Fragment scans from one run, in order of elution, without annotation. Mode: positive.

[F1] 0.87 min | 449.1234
154.049/258; 240.085/225; 269.111/182; 285.105/179; 289.100/160; 298.074/234; 313.102/732; 333.072/691; 334.076/172; 359.092/199; 359.144/667; 360.143/142; 401.102/179; 403.135/999

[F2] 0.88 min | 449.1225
154.049/430; 240.086/252; 266.185/236; 285.108/259; 298.073/255; 313.102/794; 314.108/176; 333.074/781; 359.091/221; 359.146/857; 385.122/226; 401.103/138; 403.134/999; 404.143/178

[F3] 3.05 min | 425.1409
293.099/44; 425.141/999

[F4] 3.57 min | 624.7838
393.970/24; 475.989/26; 477.990/45; 540.006/103; 558.016/40; 622.029/999; 623.033/171

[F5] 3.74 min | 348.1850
112.112/68; 123.042/999; 124.049/43; 137.057/67; 165.052/119; 166.058/35; 198.019/37; 222.111/778; 223.114/49; 293.184/226; 294.190/76; 303.050/255; 304.055/79; 340.995/154

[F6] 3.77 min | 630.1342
303.049/597; 304.052/155; 331.097/388; 334.062/111; 535.757/121; 536.261/221; 536.764/543; 537.265/235; 592.387/195; 617.288/171; 617.789/999; 618.293/458; 618.795/128; 625.269/132

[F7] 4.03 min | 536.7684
112.075/71; 145.049/26; 414.336/108; 415.340/38; 527.763/999; 528.265/567; 528.766/214; 529.266/42

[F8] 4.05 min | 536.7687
112.074/100; 145.049/27; 414.336/121; 415.339/38; 461.746/21; 527.764/999; 528.265/617; 528.767/205; 529.266/43

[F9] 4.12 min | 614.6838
129.100/30; 162.136/42; 255.209/124; 256.213/162; 435.271/37; 436.275/86; 437.273/28; 546.353/46; 592.380/28; 593.388/999; 594.388/408; 595.393/97; 611.399/295; 612.400/119

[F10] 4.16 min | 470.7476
140.105/104; 145.046/53; 162.126/196; 291.073/54; 391.186/68; 414.337/71; 432.347/196; 433.347/48; 452.734/118; 453.239/69; 461.741/681; 462.244/370; 462.744/137; 470.747/999

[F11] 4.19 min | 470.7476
140.107/71; 145.048/87; 162.126/265; 291.075/90; 347.096/56; 414.331/82; 432.349/206; 433.349/100; 452.736/135; 453.237/121; 461.741/927; 462.242/484; 462.749/115; 470.745/999

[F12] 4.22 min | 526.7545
97.028/72; 120.079/309; 121.085/96; 122.095/162; 145.047/103; 161.129/107; 163.059/68; 412.325/87; 457.204/193; 457.708/101; 517.752/811; 518.251/364; 518.751/113; 526.755/999

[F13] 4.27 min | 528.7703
127.037/36; 145.047/86; 161.129/43; 163.058/32; 255.211/64; 416.353/136; 417.354/53; 457.205/77; 517.751/50; 519.765/59; 520.263/111; 526.759/55; 527.255/33; 528.771/999

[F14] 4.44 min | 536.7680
85.029/54; 140.106/130; 145.047/57; 335.092/43; 414.336/114; 457.207/195; 457.712/87; 458.712/46; 512.760/83; 526.756/108; 527.249/89; 527.760/999; 528.264/807; 528.771/217

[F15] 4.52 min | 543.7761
145.047/44; 161.133/40; 255.209/33; 414.325/26; 416.350/41; 417.354/28; 462.738/28; 472.213/87; 472.710/33; 473.215/38; 509.150/26; 534.771/40; 535.266/54; 543.776/999

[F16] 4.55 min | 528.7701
145.048/21; 161.130/28; 255.209/22; 416.352/78; 417.355/25; 457.205/100; 457.707/57; 458.209/19; 462.749/18; 479.137/12; 519.765/81; 520.264/70; 520.764/31; 528.771/999

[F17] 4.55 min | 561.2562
255.208/395; 317.685/327; 326.688/344; 363.059/445; 389.708/439; 416.353/320; 423.080/995; 441.089/301; 470.732/724; 471.232/352; 528.769/999; 529.274/704; 536.752/864; 537.255/460

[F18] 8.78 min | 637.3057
147.117/57; 239.047/26; 295.108/44; 337.023/304; 338.028/26; 393.085/368; 394.091/71; 469.117/40; 525.179/323; 526.182/95; 581.242/999; 582.247/337; 583.252/53; 637.306/354

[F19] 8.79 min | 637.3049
147.116/47; 239.045/48; 295.109/34; 337.022/342; 338.026/25; 393.086/341; 394.093/68; 469.120/61; 525.180/313; 526.182/91; 581.242/999; 582.246/309; 583.248/58; 637.304/321

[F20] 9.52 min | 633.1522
223.063/48; 281.046/32; 284.813/32; 299.057/31; 355.072/49; 357.065/51; 373.098/31; 633.150/999

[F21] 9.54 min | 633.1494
73.047/20; 223.065/37; 268.993/14; 281.053/13; 299.063/13; 300.061/17; 301.058/24; 355.072/49; 356.071/28; 357.068/47; 358.061/19; 633.150/999

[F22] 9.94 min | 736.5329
344.764/14; 736.535/999

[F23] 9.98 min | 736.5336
284.812/22; 736.535/999

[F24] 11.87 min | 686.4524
158.963/65; 216.921/92; 615.575/40; 670.776/54; 686.451/999

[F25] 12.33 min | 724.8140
148.994/245; 158.963/135; 216.920/184; 226.949/163; 577.515/91; 599.493/102; 685.442/89; 710.143/100; 724.817/999

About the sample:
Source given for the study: food metagenome
MS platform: maXis
Material: food
Method: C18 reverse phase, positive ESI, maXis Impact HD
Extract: ethanol-water
Data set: GFOP - Food - Plate1-26;28
